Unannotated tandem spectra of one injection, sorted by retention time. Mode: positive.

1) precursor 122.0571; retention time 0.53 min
> 122.057:1.000
> 90.946:0.076
> 95.050:0.043
> 112.036:0.033

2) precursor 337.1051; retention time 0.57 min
> 337.110:1.000
> 136.078:0.108
> 206.943:0.096
> 165.998:0.090
> 264.969:0.087
> 162.975:0.084
> 226.037:0.084
> 319.140:0.081
> 182.080:0.076
> 219.069:0.076
> 329.984:0.076
> 270.929:0.073
> 280.915:0.070
> 135.010:0.067
> 227.035:0.067
> 247.102:0.067
> 276.914:0.067
> 114.092:0.064
> 299.034:0.061
> 88.075:0.058
> 112.030:0.058
> 299.172:0.055

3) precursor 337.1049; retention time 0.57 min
> 337.104:1.000
> 129.100:0.117
> 158.083:0.087
> 335.124:0.079
> 217.005:0.068
> 221.938:0.068
> 263.092:0.062
> 153.050:0.060
> 310.932:0.060
> 311.664:0.060
> 159.008:0.055
> 292.876:0.055
> 257.032:0.053
> 239.101:0.051
> 262.934:0.051
> 112.922:0.049
> 303.154:0.049
> 258.059:0.047
> 332.028:0.047
> 328.004:0.045
> 289.999:0.043
> 295.074:0.043

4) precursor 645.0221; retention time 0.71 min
> 645.014:1.000
> 471.188:0.222
> 447.821:0.209
> 408.961:0.203
> 150.016:0.196
> 625.270:0.196
> 539.389:0.183
> 310.361:0.177
> 513.019:0.170
> 586.590:0.170
> 233.056:0.163
> 371.837:0.163
> 406.983:0.163
> 513.521:0.163
> 530.506:0.163
> 251.980:0.157
> 484.436:0.157
> 531.974:0.157
> 581.631:0.150
> 622.559:0.150
> 136.058:0.144
> 260.018:0.144

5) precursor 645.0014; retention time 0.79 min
> 386.967:1.000
> 399.957:0.756
> 542.000:0.694
> 566.635:0.653
> 334.907:0.613
> 493.864:0.613
> 492.699:0.571
> 623.012:0.571
> 408.092:0.551
> 118.962:0.531
> 458.064:0.531
> 357.010:0.510
> 533.007:0.510
> 549.901:0.510
> 364.994:0.470
> 354.244:0.449
> 356.927:0.449
> 498.837:0.449
> 136.921:0.429
> 454.922:0.429
> 473.967:0.429
> 543.973:0.429

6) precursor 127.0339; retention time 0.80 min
> 84.959:1.000
> 111.045:0.135
> 102.972:0.097
> 81.033:0.093
> 108.038:0.093
> 111.996:0.093
> 102.958:0.084
> 114.023:0.084

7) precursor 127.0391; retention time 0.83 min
> 127.038:1.000
> 84.959:0.536
> 120.979:0.086
> 108.043:0.061
> 125.024:0.061
> 110.059:0.052
> 86.955:0.048
> 102.971:0.048
> 85.028:0.045
> 84.045:0.043

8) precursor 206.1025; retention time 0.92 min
> 188.069:1.000
> 146.060:0.554
> 159.091:0.217
> 118.063:0.113
> 189.071:0.064
> 132.081:0.061
> 170.059:0.060
> 177.018:0.044
> 188.001:0.044
> 101.015:0.043
> 184.972:0.038
> 154.942:0.035
> 157.055:0.035
> 135.063:0.034
> 144.080:0.034
> 115.054:0.030
> 181.949:0.030
> 146.040:0.029
> 146.011:0.027
> 145.083:0.025
> 173.062:0.025
> 165.113:0.023

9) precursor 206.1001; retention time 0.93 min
> 188.071:1.000
> 146.060:0.368
> 144.083:0.182
> 118.065:0.169
> 189.074:0.141
> 132.085:0.080
> 171.059:0.055
> 143.072:0.047
> 142.063:0.045
> 130.067:0.044
> 178.053:0.044
> 129.967:0.041
> 159.091:0.039
> 126.053:0.036
> 146.990:0.036
> 195.986:0.032
> 145.064:0.030
> 182.047:0.030
> 177.994:0.026
> 182.943:0.026
> 174.990:0.025
> 143.130:0.022

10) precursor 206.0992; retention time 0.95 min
> 188.070:1.000
> 146.060:0.349
> 189.075:0.181
> 144.080:0.147
> 118.067:0.110
> 170.059:0.082
> 132.082:0.079
> 159.094:0.050
> 171.060:0.047
> 130.064:0.029
> 160.008:0.026
> 142.064:0.025
> 190.085:0.023
> 160.080:0.021
> 180.980:0.021
> 161.090:0.020
> 187.979:0.020

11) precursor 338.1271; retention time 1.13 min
> 130.067:1.000
> 284.944:0.304
> 234.991:0.286
> 285.034:0.241
> 311.095:0.241
> 136.043:0.232
> 271.091:0.223
> 197.122:0.214
> 225.071:0.205
> 319.868:0.205
> 212.015:0.196
> 210.924:0.188
> 251.086:0.188
> 331.219:0.179
> 327.014:0.152
> 275.244:0.143

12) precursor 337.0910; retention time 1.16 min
> 130.064:1.000
> 250.893:0.289
> 331.220:0.268
> 90.053:0.247
> 298.963:0.240
> 302.344:0.232
> 260.870:0.218
> 328.071:0.218
> 301.900:0.211
> 235.237:0.204
> 196.074:0.190
> 259.129:0.190
> 159.025:0.183
> 335.192:0.183
> 269.080:0.176
> 281.947:0.169
> 292.025:0.169
> 292.940:0.169
> 335.239:0.162
> 335.115:0.148
> 200.993:0.134
> 251.940:0.134

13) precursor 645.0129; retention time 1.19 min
> 622.036:1.000
> 605.817:0.916
> 370.930:0.848
> 441.071:0.830
> 500.807:0.542
> 643.492:0.526
> 352.808:0.492
> 455.993:0.475
> 404.898:0.458
> 572.786:0.458
> 408.810:0.441
> 403.912:0.424
> 429.067:0.424
> 462.867:0.424
> 607.195:0.424
> 345.912:0.407
> 384.441:0.407
> 458.165:0.407
> 495.195:0.407
> 520.768:0.407
> 380.293:0.373
> 641.533:0.373

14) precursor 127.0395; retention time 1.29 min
> 127.038:1.000
> 84.959:0.765
> 102.970:0.205
> 110.013:0.056
> 120.981:0.043
> 85.051:0.040

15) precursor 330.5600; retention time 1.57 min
> 162.055:1.000
> 282.030:0.958
> 208.060:0.369
> 220.028:0.261
> 300.041:0.205
> 163.059:0.179
> 238.037:0.159
> 209.066:0.155
> 264.017:0.143
> 256.048:0.141
> 144.044:0.139
> 190.056:0.135
> 236.025:0.121
> 162.019:0.112
> 149.062:0.104
> 265.024:0.101
> 246.006:0.095
> 210.041:0.088
> 202.022:0.080
> 262.013:0.069
> 174.018:0.062
> 228.051:0.060

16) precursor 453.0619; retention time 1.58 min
> 453.061:1.000
> 282.030:0.970
> 264.019:0.523
> 208.061:0.383
> 359.043:0.327
> 300.038:0.317
> 256.053:0.307
> 210.042:0.213
> 273.032:0.183
> 192.033:0.170
> 220.034:0.167
> 174.019:0.150
> 228.058:0.147
> 441.031:0.143
> 140.068:0.133
> 410.076:0.133
> 190.048:0.130
> 238.037:0.117
> 246.007:0.117
> 162.054:0.113
> 347.042:0.107
> 281.996:0.103

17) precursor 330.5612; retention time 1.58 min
> 162.055:1.000
> 282.027:0.500
> 208.060:0.267
> 149.060:0.246
> 210.043:0.208
> 256.047:0.179
> 264.019:0.174
> 238.039:0.157
> 300.040:0.151
> 283.033:0.116
> 190.050:0.092
> 192.038:0.081
> 286.024:0.076
> 220.032:0.075
> 208.028:0.066
> 228.056:0.065
> 257.048:0.065
> 218.016:0.063
> 209.063:0.054
> 284.022:0.054
> 254.034:0.051
> 265.025:0.050

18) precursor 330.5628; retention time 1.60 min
> 162.056:1.000
> 282.027:0.873
> 208.058:0.587
> 190.048:0.427
> 256.046:0.288
> 238.035:0.274
> 254.041:0.210
> 264.021:0.208
> 149.063:0.196
> 163.055:0.194
> 220.032:0.131
> 202.018:0.113
> 300.035:0.113
> 236.031:0.107
> 210.043:0.097
> 191.055:0.095
> 305.044:0.093
> 174.017:0.087
> 265.028:0.083
> 160.996:0.075
> 139.986:0.067
> 100.073:0.065

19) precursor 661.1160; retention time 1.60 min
> 453.061:1.000
> 282.026:0.598
> 264.017:0.374
> 471.067:0.274
> 254.033:0.123
> 208.058:0.116
> 454.063:0.115
> 300.042:0.112
> 252.025:0.111
> 162.057:0.109
> 202.014:0.106
> 220.028:0.106
> 273.013:0.102
> 457.070:0.096
> 238.043:0.093
> 246.008:0.090
> 472.081:0.079
> 208.041:0.078
> 438.915:0.075
> 359.040:0.071
> 472.552:0.065
> 494.105:0.065

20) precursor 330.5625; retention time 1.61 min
> 162.055:1.000
> 282.027:0.591
> 208.063:0.381
> 190.049:0.161
> 238.039:0.161
> 264.016:0.139
> 300.043:0.118
> 256.049:0.082
> 210.041:0.078
> 134.061:0.075
> 218.015:0.067
> 236.043:0.066
> 209.061:0.062
> 208.025:0.061
> 228.052:0.060
> 305.044:0.060
> 163.057:0.056
> 313.276:0.050
> 149.059:0.046
> 283.036:0.044
> 286.012:0.041
> 144.040:0.040

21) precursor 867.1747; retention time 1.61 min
> 453.063:1.000
> 282.032:0.576
> 660.110:0.369
> 454.065:0.300
> 471.068:0.239
> 661.131:0.152
> 452.997:0.146
> 264.022:0.136
> 455.063:0.120
> 661.091:0.118
> 256.052:0.114
> 220.026:0.107
> 496.120:0.095
> 472.070:0.091
> 403.042:0.085
> 300.046:0.083
> 766.034:0.075
> 385.115:0.071
> 584.665:0.069
> 246.008:0.067
> 663.948:0.065
> 457.057:0.063

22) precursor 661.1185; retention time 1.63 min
> 453.061:1.000
> 282.030:0.709
> 471.070:0.495
> 454.062:0.362
> 264.018:0.253
> 300.044:0.185
> 509.020:0.167
> 192.037:0.162
> 472.041:0.157
> 256.045:0.146
> 208.059:0.139
> 455.065:0.131
> 283.040:0.113
> 210.041:0.108
> 220.027:0.106
> 452.964:0.103
> 258.036:0.094
> 164.076:0.092
> 473.087:0.089
> 328.951:0.085
> 566.955:0.085
> 370.021:0.082

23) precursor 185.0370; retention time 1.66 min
> 162.031:1.000
> 171.037:0.529
> 153.024:0.110
> 160.025:0.107
> 142.021:0.081
> 170.004:0.072
> 185.035:0.064
> 141.982:0.058
> 151.025:0.052
> 138.951:0.050
> 113.964:0.048
> 162.113:0.048
> 183.024:0.045
> 155.978:0.041
> 132.975:0.040
> 142.108:0.036
> 161.966:0.036
> 162.075:0.036
> 153.958:0.031
> 142.976:0.029
> 146.035:0.029
> 177.018:0.029

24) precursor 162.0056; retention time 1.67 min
> 144.045:1.000
> 134.064:0.750
> 150.184:0.500
> 151.024:0.466
> 122.022:0.450
> 138.988:0.450
> 84.959:0.433
> 121.958:0.433
> 102.971:0.383
> 122.972:0.383
> 135.011:0.383
> 147.018:0.383
> 160.024:0.350
> 145.042:0.267

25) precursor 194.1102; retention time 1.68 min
> 135.045:1.000
> 96.015:0.354
> 155.046:0.302
> 100.953:0.292
> 159.201:0.260
> 177.018:0.250
> 191.035:0.250
> 135.115:0.240
> 156.005:0.229
> 190.970:0.229

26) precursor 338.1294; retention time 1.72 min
> 130.065:1.000
> 313.197:0.495
> 131.070:0.381
> 176.072:0.343
> 190.915:0.333
> 146.042:0.267
> 262.041:0.267
> 329.887:0.267
> 176.041:0.257
> 103.034:0.248
> 115.981:0.248
> 131.053:0.248
> 284.133:0.248
> 203.063:0.238
> 252.056:0.229
> 226.880:0.219
> 228.018:0.219
> 330.921:0.210
> 202.025:0.200
> 250.862:0.200
> 304.370:0.200
> 336.204:0.171

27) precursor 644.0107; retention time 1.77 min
> 644.008:1.000
> 622.018:0.141
> 641.502:0.110
> 523.139:0.107
> 517.909:0.101
> 563.521:0.101
> 277.023:0.090
> 483.566:0.090
> 296.991:0.079
> 640.880:0.079
> 174.075:0.070
> 333.863:0.070
> 491.093:0.070
> 355.835:0.068
> 392.471:0.068
> 444.938:0.068
> 482.678:0.065
> 541.073:0.065
> 563.395:0.065
> 494.316:0.062
> 509.807:0.059
> 640.984:0.059

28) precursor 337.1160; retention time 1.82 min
> 120.076:1.000
> 207.073:0.973
> 227.906:0.945
> 331.216:0.865
> 331.831:0.865
> 247.162:0.837
> 311.052:0.837
> 309.055:0.757
> 335.409:0.757
> 183.024:0.729
> 295.949:0.729
> 154.995:0.675
> 295.167:0.675
> 147.049:0.648
> 247.108:0.648
> 327.374:0.648
> 196.856:0.621
> 289.082:0.621
> 289.834:0.621
> 217.028:0.567
> 264.169:0.567
> 237.123:0.540

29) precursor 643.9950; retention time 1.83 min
> 602.030:1.000
> 299.984:0.778
> 342.198:0.733
> 502.844:0.733
> 241.943:0.711
> 563.923:0.711
> 582.067:0.622
> 619.071:0.622
> 574.471:0.600
> 315.129:0.578
> 407.064:0.578
> 626.293:0.578
> 313.155:0.556
> 383.438:0.556
> 586.645:0.556
> 606.468:0.556
> 519.007:0.533
> 302.931:0.511
> 350.989:0.511
> 442.904:0.511
> 506.826:0.511
> 621.274:0.511

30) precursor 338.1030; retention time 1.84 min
> 338.103:1.000
> 120.084:0.397
> 220.154:0.263
> 320.314:0.237
> 331.212:0.206
> 237.026:0.196
> 192.012:0.170
> 203.014:0.155
> 285.945:0.155
> 306.124:0.155
> 280.942:0.149
> 336.157:0.149
> 269.963:0.144
> 95.084:0.134
> 240.911:0.134
> 97.027:0.124
> 259.063:0.124
> 324.210:0.124
> 163.034:0.119
> 179.059:0.119
> 247.150:0.119
> 317.101:0.119

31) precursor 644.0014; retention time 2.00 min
> 641.512:1.000
> 472.855:0.773
> 532.070:0.750
> 272.074:0.704
> 274.988:0.682
> 156.034:0.659
> 562.935:0.659
> 133.006:0.636
> 210.958:0.614
> 459.982:0.614
> 391.982:0.591
> 194.896:0.545
> 508.062:0.545
> 564.917:0.545
> 572.800:0.545
> 579.151:0.545
> 581.054:0.545
> 358.919:0.523
> 388.467:0.523
> 492.542:0.523
> 543.022:0.500
> 498.824:0.455

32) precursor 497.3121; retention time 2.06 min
> 497.312:1.000
> 377.257:0.252
> 403.453:0.097
> 283.146:0.092
> 203.115:0.081
> 285.085:0.081
> 298.949:0.077
> 438.082:0.077
> 183.063:0.074
> 382.742:0.074
> 319.190:0.072
> 495.296:0.070
> 398.432:0.068
> 446.357:0.068
> 313.180:0.065
> 189.007:0.063
> 204.104:0.063
> 429.900:0.063
> 205.032:0.061
> 215.135:0.061
> 247.845:0.061
> 378.860:0.061

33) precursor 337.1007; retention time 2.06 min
> 337.105:1.000
> 219.026:0.066
> 156.083:0.064
> 186.940:0.064
> 290.953:0.062
> 329.005:0.060
> 129.100:0.058
> 216.080:0.058
> 275.981:0.056
> 331.228:0.056
> 189.987:0.052
> 216.016:0.052
> 266.940:0.052
> 290.889:0.052
> 320.959:0.052
> 84.093:0.050
> 114.027:0.050
> 256.953:0.050
> 272.882:0.050
> 284.951:0.050
> 299.100:0.050
> 201.961:0.048

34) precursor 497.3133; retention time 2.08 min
> 497.310:1.000
> 377.255:0.248
> 495.287:0.235
> 129.137:0.202
> 378.258:0.118
> 356.197:0.107
> 355.926:0.102
> 402.903:0.102
> 350.080:0.097
> 404.087:0.092
> 189.943:0.087
> 292.950:0.082
> 362.279:0.082
> 280.115:0.079
> 443.976:0.077
> 464.906:0.074
> 112.112:0.072
> 200.092:0.072
> 315.115:0.072
> 136.062:0.069
> 294.972:0.069
> 410.972:0.069

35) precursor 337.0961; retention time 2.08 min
> 120.078:1.000
> 328.919:0.620
> 170.082:0.586
> 243.083:0.586
> 133.071:0.552
> 141.049:0.552
> 260.882:0.552
> 105.037:0.500
> 157.137:0.500
> 236.987:0.500
> 292.966:0.500
> 267.123:0.483
> 178.932:0.465
> 163.042:0.448
> 230.092:0.431
> 335.228:0.397
> 185.168:0.379
> 246.100:0.379
> 233.068:0.362
> 244.974:0.345
> 185.133:0.327
> 335.193:0.327

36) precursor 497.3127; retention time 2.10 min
> 497.311:1.000
> 377.255:0.157
> 147.041:0.118
> 495.290:0.118
> 98.096:0.097
> 329.040:0.088
> 378.259:0.083
> 260.004:0.058
> 341.015:0.056
> 495.170:0.056
> 203.915:0.053
> 414.009:0.053
> 218.129:0.051
> 482.265:0.051
> 376.677:0.050
> 418.073:0.050
> 419.967:0.050
> 220.127:0.048
> 374.028:0.048
> 280.017:0.046
> 323.077:0.046
> 407.400:0.046

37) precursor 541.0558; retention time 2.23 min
> 271.033:1.000
> 156.012:0.505
> 273.030:0.171
> 272.031:0.102
> 157.015:0.077
> 274.025:0.046
> 120.055:0.045
> 363.010:0.042
> 270.990:0.033
> 158.009:0.031
> 269.133:0.030
> 331.075:0.030
> 453.918:0.030
> 468.110:0.024
> 207.068:0.023
> 537.775:0.023
> 177.018:0.023
> 407.049:0.022
> 372.000:0.021
> 364.021:0.020
> 399.060:0.020
> 490.148:0.020

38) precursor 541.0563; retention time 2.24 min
> 271.032:1.000
> 156.012:0.619
> 272.035:0.268
> 273.026:0.098
> 274.033:0.087
> 285.087:0.087
> 158.010:0.074
> 344.998:0.074
> 520.041:0.062
> 368.941:0.061
> 270.978:0.059
> 513.170:0.057
> 271.118:0.052
> 93.052:0.051
> 354.958:0.049
> 470.243:0.049
> 360.969:0.047
> 420.937:0.047
> 412.070:0.046
> 417.000:0.044
> 472.834:0.044
> 210.852:0.043

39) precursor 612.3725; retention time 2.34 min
> 118.088:1.000
> 612.375:0.242
> 495.297:0.237
> 466.270:0.121
> 459.754:0.116
> 421.211:0.101
> 449.215:0.087
> 572.277:0.080
> 479.653:0.077
> 496.305:0.077
> 173.056:0.075
> 462.236:0.072
> 531.615:0.072
> 432.129:0.070
> 379.926:0.068
> 401.055:0.068
> 407.129:0.068
> 464.904:0.068
> 430.781:0.065
> 484.042:0.065
> 263.944:0.060
> 345.373:0.060

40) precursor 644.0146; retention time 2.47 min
> 644.014:1.000
> 342.816:0.140
> 463.035:0.133
> 398.847:0.123
> 536.275:0.117
> 312.983:0.114
> 204.080:0.110
> 412.957:0.107
> 501.179:0.104
> 516.752:0.101
> 403.114:0.094
> 463.834:0.094
> 515.942:0.094
> 356.976:0.091
> 531.955:0.091
> 268.073:0.088
> 554.088:0.088
> 222.986:0.081
> 268.914:0.081
> 316.999:0.081
> 471.140:0.081
> 482.105:0.081

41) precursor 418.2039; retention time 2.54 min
> 236.128:1.000
> 253.155:0.895
> 418.205:0.552
> 123.045:0.416
> 165.055:0.204
> 237.129:0.192
> 254.157:0.073
> 166.056:0.070
> 259.111:0.058
> 252.000:0.051
> 255.164:0.051
> 152.965:0.050
> 228.085:0.047
> 253.063:0.045
> 411.087:0.042
> 270.026:0.041
> 147.045:0.037
> 162.100:0.037
> 265.007:0.036
> 163.039:0.035
> 226.019:0.035
> 253.192:0.035

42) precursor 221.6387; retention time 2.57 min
> 107.049:1.000
> 206.118:0.300
> 108.055:0.129
> 121.065:0.076
> 207.120:0.060
> 126.028:0.033
> 100.077:0.032
> 107.072:0.030
> 210.989:0.030
> 77.039:0.029
> 155.987:0.027
> 188.972:0.024
> 189.002:0.024
> 203.022:0.024
> 103.054:0.023
> 166.047:0.023

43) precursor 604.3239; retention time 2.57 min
> 604.327:1.000
> 206.119:0.354
> 520.275:0.212
> 180.099:0.151
> 587.307:0.149
> 150.087:0.106
> 181.104:0.106
> 551.302:0.106
> 550.294:0.104
> 404.249:0.099
> 521.283:0.099
> 146.032:0.090
> 207.121:0.090
> 306.745:0.090
> 498.742:0.090
> 306.714:0.087
> 234.131:0.080
> 463.197:0.080
> 550.269:0.078
> 410.973:0.076
> 586.289:0.076
> 144.103:0.071

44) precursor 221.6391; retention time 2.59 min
> 107.048:1.000
> 206.118:0.508
> 207.120:0.123
> 108.050:0.097
> 149.061:0.076
> 121.065:0.074
> 147.047:0.041
> 177.026:0.030
> 146.996:0.025
> 156.992:0.024
> 109.055:0.021

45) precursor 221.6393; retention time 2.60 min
> 107.049:1.000
> 206.118:0.407
> 108.053:0.072
> 107.024:0.065
> 100.075:0.049
> 207.123:0.047
> 199.066:0.034
> 121.064:0.031
> 146.097:0.030
> 149.061:0.030
> 208.121:0.024
> 207.097:0.023
> 105.071:0.020

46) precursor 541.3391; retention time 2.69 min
> 541.334:1.000
> 206.118:0.373
> 171.148:0.207
> 100.076:0.172
> 393.286:0.141
> 539.316:0.099
> 277.191:0.092
> 389.255:0.080
> 329.057:0.067
> 539.278:0.064
> 454.755:0.058
> 182.993:0.056
> 227.959:0.056
> 212.093:0.053
> 320.206:0.053
> 377.264:0.050
> 393.075:0.049
> 456.042:0.049
> 278.202:0.044
> 212.117:0.042
> 344.167:0.042
> 517.864:0.042

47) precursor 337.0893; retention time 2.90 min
> 182.080:1.000
> 164.071:0.507
> 232.142:0.407
> 330.924:0.407
> 240.121:0.264
> 126.043:0.257
> 227.104:0.229
> 261.122:0.229
> 200.068:0.221
> 292.082:0.221
> 308.110:0.207
> 86.093:0.200
> 126.090:0.200
> 147.064:0.193
> 95.085:0.186
> 139.051:0.186
> 279.151:0.186
> 247.933:0.171
> 260.122:0.171
> 313.976:0.171
> 317.103:0.171
> 334.813:0.171

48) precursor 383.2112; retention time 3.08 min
> 383.210:1.000
> 259.130:0.978
> 260.128:0.760
> 133.086:0.160
> 258.131:0.152
> 292.323:0.137
> 215.175:0.130
> 186.101:0.125
> 244.107:0.117
> 307.200:0.117
> 82.067:0.112
> 214.134:0.107
> 206.098:0.100
> 187.106:0.093
> 118.062:0.090
> 351.026:0.085
> 209.171:0.083
> 177.126:0.080
> 89.062:0.078
> 268.713:0.078
> 381.178:0.078
> 361.045:0.075

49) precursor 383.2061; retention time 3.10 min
> 259.130:1.000
> 383.209:0.799
> 260.122:0.401
> 164.065:0.144
> 214.145:0.144
> 177.110:0.132
> 342.941:0.122
> 365.155:0.122
> 133.084:0.107
> 186.105:0.107
> 228.087:0.107
> 261.156:0.107
> 120.080:0.103
> 96.049:0.100
> 245.155:0.094
> 242.135:0.091
> 283.051:0.091
> 301.040:0.088
> 313.158:0.088
> 219.020:0.085
> 84.079:0.081
> 250.943:0.081

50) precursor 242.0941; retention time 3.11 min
> 242.097:1.000
> 137.060:0.228
> 179.008:0.090
> 197.013:0.082
> 229.044:0.069
> 138.067:0.068
> 100.085:0.063
> 229.089:0.061
> 174.042:0.058
> 113.085:0.054
> 160.991:0.054
> 174.068:0.052
> 178.984:0.052
> 180.009:0.050
> 239.140:0.050
> 210.064:0.049
> 238.020:0.049
> 122.019:0.047
> 165.040:0.047
> 179.068:0.047
> 182.182:0.047
> 131.000:0.044

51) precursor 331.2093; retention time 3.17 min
> 331.209:1.000
> 329.187:0.181
> 149.059:0.097
> 133.098:0.082
> 209.054:0.076
> 193.081:0.073
> 159.121:0.067
> 260.770:0.063
> 315.111:0.063
> 150.022:0.060
> 212.020:0.060
> 268.807:0.060
> 252.115:0.058
> 95.089:0.056
> 261.146:0.056
> 267.091:0.056
> 208.037:0.054
> 250.940:0.052
> 309.123:0.052
> 307.997:0.050
> 311.056:0.050
> 169.099:0.048

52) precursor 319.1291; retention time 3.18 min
> 302.105:1.000
> 256.098:0.800
> 303.106:0.361
> 188.073:0.338
> 284.090:0.272
> 274.125:0.262
> 228.100:0.220
> 200.107:0.193
> 214.085:0.193
> 268.981:0.141
> 256.071:0.134
> 198.082:0.131
> 301.158:0.128
> 273.122:0.125
> 123.014:0.118
> 211.094:0.118
> 136.071:0.115
> 132.078:0.111
> 257.078:0.108
> 184.072:0.102
> 227.118:0.102
> 230.088:0.102

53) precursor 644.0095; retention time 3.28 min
> 644.015:1.000
> 642.175:0.214
> 177.053:0.183
> 182.934:0.127
> 641.178:0.115
> 329.066:0.112
> 467.101:0.109
> 519.897:0.106
> 555.366:0.106
> 622.055:0.106
> 463.747:0.102
> 246.035:0.099
> 321.995:0.096
> 411.128:0.096
> 524.244:0.096
> 550.632:0.093
> 529.735:0.090
> 559.106:0.090
> 443.977:0.087
> 621.169:0.087
> 487.403:0.084
> 571.324:0.084

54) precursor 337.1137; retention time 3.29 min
> 303.132:1.000
> 285.127:0.500
> 308.669:0.394
> 229.128:0.364
> 228.093:0.333
> 257.129:0.318
> 214.015:0.242
> 214.111:0.242
> 323.039:0.227
> 124.076:0.220
> 169.028:0.212
> 297.051:0.212
> 215.086:0.197
> 277.164:0.197
> 285.829:0.197
> 123.080:0.189
> 259.135:0.189
> 335.219:0.189
> 282.139:0.182
> 315.909:0.174
> 335.179:0.174
> 176.002:0.167

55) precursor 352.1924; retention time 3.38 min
> 182.082:1.000
> 164.069:0.307
> 124.074:0.176
> 136.077:0.097
> 137.079:0.095
> 334.045:0.073
> 177.045:0.051
> 227.061:0.048
> 334.172:0.048
> 226.054:0.047
> 265.138:0.047
> 98.989:0.040
> 257.876:0.038
> 325.012:0.037
> 347.180:0.037
> 146.062:0.035
> 331.053:0.035
> 350.180:0.035
> 143.079:0.034
> 245.942:0.034
> 341.176:0.034
> 136.048:0.032

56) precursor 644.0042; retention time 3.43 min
> 644.013:1.000
> 331.073:0.153
> 640.289:0.128
> 163.039:0.120
> 616.731:0.120
> 535.037:0.106
> 376.113:0.100
> 594.828:0.100
> 533.686:0.092
> 623.577:0.092
> 186.043:0.089
> 349.083:0.089
> 446.351:0.089
> 515.711:0.089
> 203.956:0.086
> 456.869:0.086
> 582.923:0.086
> 268.049:0.084
> 348.944:0.084
> 476.437:0.084
> 235.143:0.078
> 589.035:0.078

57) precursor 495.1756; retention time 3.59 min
> 130.064:1.000
> 389.157:0.173
> 402.197:0.173
> 195.094:0.163
> 140.069:0.160
> 131.072:0.153
> 320.087:0.127
> 374.207:0.123
> 130.013:0.110
> 373.053:0.107
> 432.139:0.107
> 417.175:0.103
> 463.253:0.103
> 268.955:0.100
> 300.169:0.097
> 495.170:0.093
> 475.157:0.090
> 472.036:0.087
> 203.000:0.083
> 328.042:0.083
> 405.018:0.083
> 483.792:0.083

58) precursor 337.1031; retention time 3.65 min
> 337.104:1.000
> 324.141:0.177
> 315.135:0.118
> 332.216:0.068
> 295.144:0.067
> 125.082:0.061
> 326.135:0.057
> 327.107:0.056
> 277.113:0.054
> 228.985:0.053
> 234.961:0.053
> 329.078:0.053
> 335.214:0.053
> 208.104:0.051
> 110.061:0.049
> 241.101:0.049
> 283.921:0.049
> 303.692:0.048
> 314.128:0.048
> 307.180:0.046
> 214.113:0.045
> 275.016:0.045

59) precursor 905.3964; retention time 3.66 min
> 905.395:1.000
> 901.366:0.163
> 616.221:0.125
> 177.056:0.122
> 742.115:0.122
> 238.084:0.119
> 767.313:0.119
> 285.132:0.115
> 715.238:0.115
> 500.505:0.112
> 872.865:0.105
> 903.368:0.105
> 868.448:0.098
> 300.169:0.095
> 550.394:0.095
> 877.397:0.095
> 293.134:0.092
> 334.211:0.092
> 441.339:0.092
> 513.699:0.092
> 544.958:0.092
> 884.455:0.092

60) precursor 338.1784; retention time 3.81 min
> 117.072:1.000
> 329.185:0.697
> 275.096:0.561
> 142.933:0.546
> 197.113:0.515
> 217.137:0.515
> 261.134:0.515
> 326.141:0.500
> 288.067:0.485
> 96.082:0.470
> 279.146:0.470
> 202.118:0.440
> 213.144:0.440
> 218.908:0.440
> 162.113:0.424
> 291.041:0.409
> 155.057:0.394
> 172.995:0.394
> 224.167:0.394
> 267.041:0.394
> 321.205:0.394
> 329.672:0.394

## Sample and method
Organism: Homo sapiens
Acquired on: impact
Method: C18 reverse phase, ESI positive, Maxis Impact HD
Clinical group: healthy
Time: day 12
Material: feces
Extract: ethanol-water (9:1)
Data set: Malawi Legume Study
